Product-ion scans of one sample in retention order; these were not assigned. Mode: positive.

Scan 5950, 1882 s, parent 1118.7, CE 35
{"peakList": [[490.3, 35], [518.5, 59], [648.5, 14], [666.3, 77], [705.2, 20], [956.3, 100], [1013.3, 91], [1083.9, 49], [1100.4, 20], [1101.5, 35]]}

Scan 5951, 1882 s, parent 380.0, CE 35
{"peakList": [[311.9, 100]]}

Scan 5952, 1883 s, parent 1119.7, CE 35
{"peakList": [[368.1, 50], [371.1, 18], [448.1, 33], [518.5, 15], [664.2, 21], [712.6, 70], [759.4, 25], [861.4, 64], [947.1, 62], [1055.2, 100], [1075.9, 22], [1091.5, 74]]}

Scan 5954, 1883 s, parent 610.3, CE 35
{"peakList": [[174.3, 3], [192.2, 2], [195.1, 16], [196.2, 2], [224.1, 2], [236.2, 8], [336.4, 3], [365.3, 12], [366.3, 5], [368.3, 12], [369.3, 2], [380.3, 2], [397.3, 100], [398.3, 34], [434.3, 3], [435.4, 2], [436.1, 13], [437.2, 4], [448.2, 97], [449.2, 30], [577.3, 23], [578.3, 10], [591.3, 2], [592.3, 4]]}

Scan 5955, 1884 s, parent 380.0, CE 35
{"peakList": [[311.9, 100]]}

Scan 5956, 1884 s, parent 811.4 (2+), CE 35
{"peakList": [[308.3, 2], [456.2, 2], [666.1, 9], [666.9, 4], [680.1, 46], [681.0, 11], [722.4, 7], [723.1, 10], [728.1, 7], [736.6, 100], [737.5, 20], [788.3, 20], [789.2, 3], [792.9, 2], [793.5, 9], [801.7, 3], [802.4, 2], [994.5, 3], [995.4, 3], [1065.5, 7], [1066.5, 6], [1067.6, 2], [1164.6, 15], [1165.6, 12], [1166.6, 4], [1221.6, 6], [1222.6, 6]]}

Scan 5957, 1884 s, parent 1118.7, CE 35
{"peakList": [[502.7, 30], [536.5, 19], [576.5, 13], [723.3, 38], [730.6, 6], [776.5, 25], [783.5, 25], [793.4, 10], [938.1, 36], [955.1, 11], [956.6, 100], [989.7, 13], [1054.6, 38]]}

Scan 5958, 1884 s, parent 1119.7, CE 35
{"peakList": [[607.6, 100], [674.6, 26], [861.4, 59], [894.7, 34], [955.5, 38], [956.5, 36], [1017.7, 49], [1027.9, 18], [1039.1, 63], [1083.2, 39]]}

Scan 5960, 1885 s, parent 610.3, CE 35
{"peakList": [[174.2, 2], [192.1, 3], [195.1, 14], [224.1, 3], [236.2, 7], [336.3, 3], [365.2, 12], [366.2, 5], [368.2, 10], [369.2, 4], [397.2, 90], [398.3, 33], [404.1, 2], [434.2, 3], [436.2, 13], [437.2, 5], [448.2, 100], [449.2, 28], [577.2, 21], [578.3, 10], [591.2, 2], [592.3, 2]]}

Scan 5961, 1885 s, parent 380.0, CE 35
{"peakList": [[312.0, 100]]}

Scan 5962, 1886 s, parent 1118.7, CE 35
{"peakList": [[794.0, 69], [912.3, 20], [956.6, 100], [1008.3, 65], [1015.6, 19], [1053.7, 14]]}

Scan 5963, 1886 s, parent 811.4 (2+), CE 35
{"peakList": [[308.2, 2], [665.9, 8], [666.6, 7], [680.1, 48], [680.9, 9], [722.3, 7], [723.1, 8], [727.7, 4], [736.6, 100], [737.5, 17], [788.1, 22], [789.1, 5], [793.2, 8], [794.1, 6], [801.8, 5], [994.5, 3], [995.5, 2], [1065.5, 6], [1066.5, 4], [1164.6, 16], [1165.6, 11], [1166.5, 3], [1221.5, 5], [1222.6, 4]]}

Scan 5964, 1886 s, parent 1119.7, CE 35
{"peakList": [[529.1, 14], [551.5, 32], [678.3, 23], [780.4, 61], [799.7, 26], [826.7, 21], [887.5, 48], [950.1, 23], [975.6, 34], [1055.0, 100], [1055.7, 66], [1057.6, 21], [1073.4, 98], [1076.7, 51], [1087.2, 39]]}

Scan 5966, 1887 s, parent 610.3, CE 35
{"peakList": [[174.2, 3], [195.1, 15], [224.2, 3], [236.1, 6], [348.2, 3], [365.2, 11], [366.3, 6], [368.1, 10], [369.3, 2], [397.2, 100], [398.2, 26], [434.2, 2], [436.1, 14], [437.1, 3], [448.2, 93], [449.2, 25], [577.3, 23], [578.3, 10], [591.3, 3], [592.2, 2]]}

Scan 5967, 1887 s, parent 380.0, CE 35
{"peakList": [[312.0, 100]]}

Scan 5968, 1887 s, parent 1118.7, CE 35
{"peakList": [[624.1, 11], [976.8, 18], [1054.5, 16], [1087.1, 54], [1095.8, 83], [1098.3, 4], [1100.0, 100], [1100.7, 11]]}

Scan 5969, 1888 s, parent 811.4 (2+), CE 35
{"peakList": [[308.2, 2], [666.1, 12], [667.1, 3], [680.1, 46], [681.0, 9], [722.6, 10], [723.5, 3], [727.6, 2], [728.5, 3], [736.6, 100], [737.5, 21], [788.2, 17], [789.0, 5], [792.8, 2], [793.6, 7], [801.7, 4], [994.4, 4], [995.6, 2], [1065.6, 7], [1066.5, 4], [1164.6, 16], [1165.5, 10], [1166.5, 3], [1221.6, 6], [1222.7, 5]]}

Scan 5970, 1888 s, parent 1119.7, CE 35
{"peakList": [[621.8, 33], [765.3, 50], [795.8, 18], [939.2, 20], [953.2, 10], [963.2, 38], [1008.5, 15], [1053.5, 10], [1055.2, 100], [1073.1, 5], [1101.3, 21], [1102.6, 32]]}

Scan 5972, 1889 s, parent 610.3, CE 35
{"peakList": [[174.2, 3], [195.1, 16], [224.1, 2], [236.2, 7], [365.2, 12], [366.3, 5], [368.2, 11], [369.3, 3], [397.2, 100], [398.3, 26], [413.3, 2], [434.2, 3], [436.2, 13], [437.3, 4], [448.2, 92], [449.3, 26], [577.2, 22], [578.3, 9], [592.2, 4]]}

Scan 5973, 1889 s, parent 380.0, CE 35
{"peakList": [[311.9, 100]]}

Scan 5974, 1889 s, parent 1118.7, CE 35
{"peakList": [[486.0, 98], [648.3, 18], [665.3, 25], [680.2, 100], [762.5, 19], [827.6, 18], [938.7, 56], [1054.3, 30], [1092.0, 8]]}

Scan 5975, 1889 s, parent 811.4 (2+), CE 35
{"peakList": [[308.2, 3], [626.3, 2], [666.0, 9], [666.6, 9], [680.1, 47], [680.9, 10], [722.7, 16], [723.6, 5], [727.6, 4], [728.5, 4], [736.7, 100], [737.5, 25], [788.1, 19], [789.0, 6], [793.2, 6], [793.9, 4], [802.0, 4], [994.4, 3], [995.4, 3], [1065.6, 6], [1066.6, 6], [1067.5, 2], [1164.6, 13], [1165.6, 15], [1166.5, 4], [1221.5, 5], [1222.6, 7], [1223.8, 3]]}

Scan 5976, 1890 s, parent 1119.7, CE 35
{"peakList": [[340.9, 22], [441.8, 33], [486.4, 50], [584.7, 57], [829.1, 48], [834.1, 67], [877.5, 53], [893.3, 32], [926.1, 36], [999.4, 98], [1009.3, 37], [1053.1, 77], [1055.6, 100]]}

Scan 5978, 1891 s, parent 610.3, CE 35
{"peakList": [[174.2, 3], [195.2, 15], [196.1, 2], [224.3, 2], [236.2, 8], [237.2, 2], [365.2, 12], [366.2, 4], [368.2, 11], [369.3, 3], [397.3, 97], [398.3, 36], [434.2, 4], [436.1, 16], [437.2, 5], [448.2, 100], [449.3, 36], [577.3, 20], [578.3, 13], [592.3, 3]]}

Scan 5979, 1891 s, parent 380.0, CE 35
{"peakList": [[311.9, 100]]}

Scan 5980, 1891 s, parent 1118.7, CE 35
{"peakList": [[468.5, 42], [495.6, 29], [520.6, 20], [556.6, 29], [625.1, 22], [891.0, 44], [938.4, 64], [956.3, 45], [967.2, 100], [987.9, 26], [1009.0, 22], [1048.8, 25]]}

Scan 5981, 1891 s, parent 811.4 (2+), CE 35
{"peakList": [[456.2, 3], [666.1, 13], [667.1, 3], [680.1, 48], [681.0, 9], [722.6, 13], [723.6, 3], [727.9, 4], [736.7, 100], [737.4, 17], [738.0, 3], [787.8, 8], [788.4, 12], [789.1, 4], [793.3, 7], [794.1, 4], [801.7, 4], [994.4, 4], [995.4, 3], [1065.5, 5], [1066.5, 5], [1164.6, 16], [1165.5, 10], [1166.5, 4], [1221.6, 6], [1222.5, 4], [1223.6, 2]]}

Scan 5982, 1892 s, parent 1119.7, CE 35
{"peakList": [[558.4, 16], [563.5, 13], [598.5, 25], [602.0, 12], [621.3, 17], [796.7, 12], [810.6, 34], [889.4, 3], [939.1, 3], [939.8, 37], [957.2, 26], [977.0, 4], [989.4, 21], [1022.6, 4], [1033.3, 38], [1053.4, 83], [1055.0, 43], [1062.6, 8], [1076.0, 19], [1086.6, 24], [1092.4, 12], [1101.3, 100]]}

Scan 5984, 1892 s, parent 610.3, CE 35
{"peakList": [[174.1, 2], [195.2, 13], [224.2, 3], [236.3, 7], [336.2, 2], [365.3, 13], [366.3, 4], [368.2, 10], [369.2, 2], [380.3, 2], [397.3, 99], [398.3, 23], [434.2, 2], [436.1, 15], [437.3, 3], [448.2, 100], [449.2, 22], [577.2, 23], [578.3, 8], [591.3, 3], [592.3, 3]]}

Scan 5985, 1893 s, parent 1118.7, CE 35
{"peakList": [[388.0, 41], [483.2, 21], [501.3, 55], [654.5, 12], [794.8, 42], [805.1, 28], [893.5, 100], [956.4, 94], [1054.3, 15], [1074.8, 37], [1091.7, 16], [1100.8, 24]]}

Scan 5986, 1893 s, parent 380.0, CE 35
{"peakList": [[311.9, 100]]}

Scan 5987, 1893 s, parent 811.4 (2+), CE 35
{"peakList": [[308.3, 3], [439.2, 2], [666.1, 11], [667.0, 4], [679.8, 20], [680.5, 34], [722.7, 12], [723.6, 2], [727.4, 3], [728.1, 3], [736.6, 100], [737.4, 12], [738.0, 4], [788.1, 16], [788.9, 4], [793.2, 8], [794.0, 4], [801.8, 5], [994.5, 4], [995.5, 3], [1065.5, 8], [1066.5, 4], [1164.5, 16], [1165.6, 11], [1166.5, 4], [1221.6, 7], [1222.5, 4]]}

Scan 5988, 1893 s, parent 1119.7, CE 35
{"peakList": [[408.2, 28], [505.3, 39], [715.0, 45], [761.5, 19], [828.8, 9], [861.7, 6], [869.4, 15], [913.3, 27], [924.4, 12], [980.5, 60], [999.3, 18], [1055.2, 36], [1070.1, 72], [1091.7, 20], [1101.5, 100]]}

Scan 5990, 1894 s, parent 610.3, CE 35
{"peakList": [[174.2, 3], [195.1, 14], [224.2, 3], [236.1, 8], [336.2, 2], [365.2, 10], [366.3, 7], [368.2, 11], [369.2, 3], [397.2, 100], [398.2, 32], [434.3, 3], [436.1, 13], [437.2, 5], [448.2, 99], [449.3, 32], [577.3, 22], [578.3, 10], [591.3, 2], [592.3, 4]]}

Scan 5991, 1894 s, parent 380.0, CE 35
{"peakList": [[311.9, 100]]}

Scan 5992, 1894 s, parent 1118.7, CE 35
{"peakList": [[956.2, 100], [961.9, 85], [971.1, 33], [1020.6, 42], [1030.2, 22], [1037.6, 90], [1054.4, 89], [1055.7, 53], [1068.1, 59], [1086.4, 23], [1100.4, 16]]}

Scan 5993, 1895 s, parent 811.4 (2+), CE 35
{"peakList": [[308.3, 3], [666.1, 12], [666.9, 3], [680.1, 55], [681.1, 8], [722.6, 10], [723.5, 3], [727.8, 4], [736.6, 100], [737.4, 20], [788.2, 20], [789.1, 5], [793.1, 9], [794.0, 6], [801.7, 5], [994.4, 3], [995.6, 3], [1065.4, 7], [1066.5, 3], [1164.5, 20], [1165.6, 13], [1166.7, 4], [1221.7, 7], [1222.6, 4]]}

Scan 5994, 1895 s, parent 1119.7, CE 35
{"peakList": [[377.0, 55], [807.1, 47], [834.8, 78], [863.2, 100], [889.9, 24], [894.4, 24], [957.3, 34], [1033.9, 35]]}

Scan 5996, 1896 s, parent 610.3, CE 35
{"peakList": [[174.2, 3], [195.1, 14], [224.1, 2], [236.1, 8], [365.3, 12], [366.2, 5], [368.2, 10], [369.3, 3], [380.2, 2], [397.2, 95], [398.2, 29], [434.2, 2], [436.2, 12], [437.3, 4], [448.2, 100], [449.2, 27], [560.2, 2], [577.2, 22], [578.3, 11], [591.3, 3], [592.3, 3]]}

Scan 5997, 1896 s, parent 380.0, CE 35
{"peakList": [[311.9, 100]]}

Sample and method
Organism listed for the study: Brassica oleracea var. capitata
MS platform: LTQ-FT (Thermo Fisher Scientific)
Sample: tissue: leaf; treatment: 0t compost; organism: Brassica oleracea var. capitata; cultivar: YR Seisyun
Project: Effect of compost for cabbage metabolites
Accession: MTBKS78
